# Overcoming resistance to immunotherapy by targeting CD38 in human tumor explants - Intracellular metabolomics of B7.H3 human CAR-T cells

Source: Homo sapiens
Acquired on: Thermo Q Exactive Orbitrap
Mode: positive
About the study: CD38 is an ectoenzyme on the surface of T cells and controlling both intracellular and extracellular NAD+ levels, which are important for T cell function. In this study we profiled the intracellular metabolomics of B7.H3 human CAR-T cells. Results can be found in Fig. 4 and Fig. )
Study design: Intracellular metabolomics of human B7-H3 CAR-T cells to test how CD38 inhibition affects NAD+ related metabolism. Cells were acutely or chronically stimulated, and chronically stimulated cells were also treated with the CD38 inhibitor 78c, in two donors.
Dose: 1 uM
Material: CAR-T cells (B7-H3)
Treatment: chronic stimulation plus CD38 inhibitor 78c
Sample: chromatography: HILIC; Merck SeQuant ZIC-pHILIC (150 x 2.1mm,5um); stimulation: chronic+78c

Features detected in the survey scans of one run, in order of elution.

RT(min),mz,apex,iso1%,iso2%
2.37,180.066,9.0e5,-,-
2.37,168.079,5.0e5,-,-
2.37,252.134,3.1e5,-,-
2.37,334.104,2.4e5,-,-
2.39,217.105,2.1e6,-,-
2.39,139.123,6.3e5,-,-
2.39,209.111,4.7e5,-,-
2.39,140.034,3.1e5,-,-
2.40,270.109,2.2e6,10,-
2.40,156.066,1.9e6,-,-
2.40,138.079,1.5e6,-,-
2.40,199.072,1.3e6,-,-
2.42,342.093,1.2e6,-,-
2.42,178.061,8.4e5,-,-
2.42,154.050,7.1e5,-,-
2.42,211.046,4.8e5,-,-
2.42,239.054,3.9e5,-,-
2.42,179.082,3.8e5,-,-
2.42,173.129,3.4e5,-,-
2.44,241.082,1.8e6,-,-
2.44,121.076,1.0e6,-,-
2.44,177.066,7.5e5,-,-
2.44,201.076,6.2e5,-,-
2.44,133.076,5.9e5,-,-
2.44,308.124,5.8e5,-,-
2.44,120.068,4.0e5,-,-
2.44,174.113,3.7e5,-,-
2.44,171.065,3.4e5,-,-
2.44,293.038,3.4e5,-,-
2.44,308.088,2.8e5,-,-
2.44,190.061,2.8e5,-,-
2.44,239.079,2.8e5,-,-
2.46,98.071,2.3e6,-,-
2.46,238.119,2.1e6,13,-
2.46,267.098,1.8e6,14,-
2.46,203.103,1.4e6,-,-
2.46,139.087,1.1e6,-,-
2.46,169.134,7.7e5,-,-
2.46,85.040,7.5e5,-,-
2.46,124.076,6.5e5,-,-
2.46,155.045,6.5e5,-,-
2.46,144.066,6.3e5,-,-
2.46,160.076,5.7e5,-,-
2.46,193.098,4.4e5,-,-
2.46,117.102,4.3e5,-,-
2.46,200.092,3.1e5,-,-
2.46,308.098,2.8e5,-,-
2.48,168.079,4.5e5,-,-
2.50,165.066,1.4e6,-,-
2.50,295.093,9.5e5,-,-
2.50,277.082,5.9e5,-,-
2.50,285.108,5.6e5,-,-
2.50,255.061,5.6e5,-,-
2.50,271.056,5.5e5,-,-
2.50,270.316,3.4e5,-,-
2.50,152.071,3.4e5,-,-
2.50,145.050,3.3e5,-,-
2.50,287.087,3.3e5,-,-
2.50,220.072,2.3e5,-,-
2.50,272.151,2.3e5,-,-
2.52,198.053,1.6e6,-,-
2.52,222.053,1.6e6,-,-
2.52,317.075,7.6e5,-,-
2.52,172.097,4.1e5,-,-
2.52,209.081,3.8e5,-,-
2.54,220.082,6.9e5,-,-
2.54,203.055,3.2e5,-,-
2.56,241.204,7.0e5,-,-
2.56,185.045,2.9e5,-,-
2.58,236.103,8.4e5,-,-
2.58,257.063,5.6e5,-,-
2.58,428.130,4.2e5,-,-
2.58,157.072,3.6e5,-,-
2.58,243.106,3.1e5,-,-
2.58,304.300,2.8e5,-,-
2.58,295.140,2.7e5,-,-
2.58,329.135,2.4e5,-,-
2.58,130.123,2.3e5,-,-
2.60,153.066,1.7e6,-,-
2.60,194.093,1.7e6,12,-
2.60,182.081,1.6e6,-,-
2.60,268.129,1.4e6,-,-
2.60,222.040,1.2e6,-,-
2.60,156.139,8.6e5,-,-
2.60,271.043,6.8e5,-,-
2.60,198.076,6.5e5,-,-
2.60,113.035,5.8e5,-,-
2.60,138.092,5.5e5,-,-
2.60,299.087,3.5e5,-,-
2.60,110.060,3.4e5,-,-
2.60,148.061,3.2e5,-,-
2.60,280.093,3.1e5,-,-
2.62,137.082,1.2e6,-,-
2.62,175.087,5.9e5,-,-
2.62,155.092,2.8e5,-,-
2.62,161.082,2.5e5,-,-
2.62,180.113,2.4e5,-,-
2.62,187.098,2.3e5,-,-
2.64,198.096,2.9e5,-,-
2.66,127.050,1.9e6,-,-
2.66,85.076,1.2e6,-,-
2.66,182.045,7.9e5,-,-
2.66,183.113,5.6e5,-,-
2.66,133.086,3.9e5,-,-
2.66,351.166,3.2e5,-,-
2.68,173.079,2.0e6,-,-
2.68,197.129,1.4e6,-,-
2.68,116.017,6.9e5,-,-
2.68,230.066,4.5e5,-,-
2.68,128.144,2.9e5,-,-
2.70,228.048,2.2e6,9,-
2.70,229.071,9.1e5,-,-
2.70,283.093,6.8e5,-,-
2.70,185.056,3.3e5,-,-
2.71,89.060,1.1e6,-,-
2.71,256.082,7.8e5,-,-
2.71,189.114,5.2e5,-,-
2.71,260.077,4.3e5,-,-
2.71,206.139,3.2e5,-,-
2.71,112.076,3.2e5,-,-
2.71,253.082,2.6e5,-,-
2.71,105.045,2.5e5,-,-
2.71,245.077,2.4e5,-,-
2.73,130.086,7.2e5,-,-
2.73,206.103,4.9e5,-,-
2.73,432.115,4.7e5,-,-
2.73,167.076,3.1e5,-,-
2.73,223.092,2.7e5,-,-
2.73,125.060,2.4e5,-,-
2.73,140.107,2.3e5,-,-
2.75,146.045,1.3e6,-,-
2.75,242.284,1.1e6,17,-
2.75,205.097,6.3e5,-,-
2.75,184.084,5.3e5,-,-
2.75,290.114,4.7e5,-,-
2.75,167.089,4.3e5,-,-
2.77,297.108,1.9e6,18,-
2.77,157.170,8.0e5,-,-
2.77,228.087,7.9e5,-,-
2.77,157.097,7.0e5,-,-
2.77,187.060,6.7e5,-,-
2.77,307.092,5.1e5,-,-
2.77,261.048,2.6e5,-,-
2.77,207.070,2.4e5,-,-
2.79,214.071,2.1e6,12,-
2.79,166.040,4.1e5,-,-
2.79,210.076,3.2e5,-,-
2.81,98.071,2.0e6,-,-
2.81,85.076,1.1e6,-,-
2.81,281.113,2.7e5,-,-
2.83,266.114,1.1e6,18,-
2.83,250.092,4.9e5,-,-
2.83,166.122,2.9e5,-,-
2.83,166.086,2.4e5,-,-
2.83,140.034,2.3e5,-,-
2.85,225.087,1.8e6,-,-
2.85,111.092,1.0e6,-,-
2.85,199.108,7.0e5,-,-
2.85,262.092,6.7e5,-,-
2.85,292.029,2.9e5,-,-
2.85,404.229,2.7e5,-,-
2.85,327.066,2.6e5,-,-
2.87,188.082,4.0e5,-,-
2.87,287.124,3.9e5,-,-
2.87,157.050,3.6e5,-,-
2.87,176.056,3.0e5,-,-
2.87,148.063,2.4e5,-,-
2.87,122.060,2.3e5,-,-
2.89,217.108,2.7e5,-,-
2.91,202.180,2.2e6,15,-
2.91,162.103,2.0e6,-,-
2.91,100.076,1.7e6,-,-
2.91,280.102,1.1e6,-,-
2.91,244.082,6.4e5,-,-
2.91,329.098,5.7e5,-,-
2.91,108.045,5.6e5,-,-
2.91,131.061,4.4e5,-,-
2.91,320.124,4.2e5,-,-
2.91,123.079,2.8e5,-,-
2.91,108.068,2.5e5,-,-
2.91,229.199,2.5e5,-,-
2.93,142.050,8.1e5,-,-
2.93,196.061,7.9e5,-,-
2.93,143.045,5.5e5,-,-
2.93,217.071,4.1e5,-,-
2.93,134.075,2.8e5,-,-
2.95,118.050,4.7e5,-,-
2.95,254.064,4.4e5,-,-
2.95,166.062,4.0e5,-,-
2.95,282.109,3.2e5,-,-
2.97,166.105,1.9e6,-,-
2.97,152.082,1.5e6,-,-
2.97,138.055,1.3e6,-,-
2.97,127.055,1.2e6,-,-
2.97,208.072,7.8e5,-,-
2.97,276.071,5.3e5,-,-
2.97,134.086,4.5e5,-,-
2.97,206.029,3.4e5,-,-
2.97,229.272,2.9e5,-,-
2.97,204.074,2.7e5,-,-
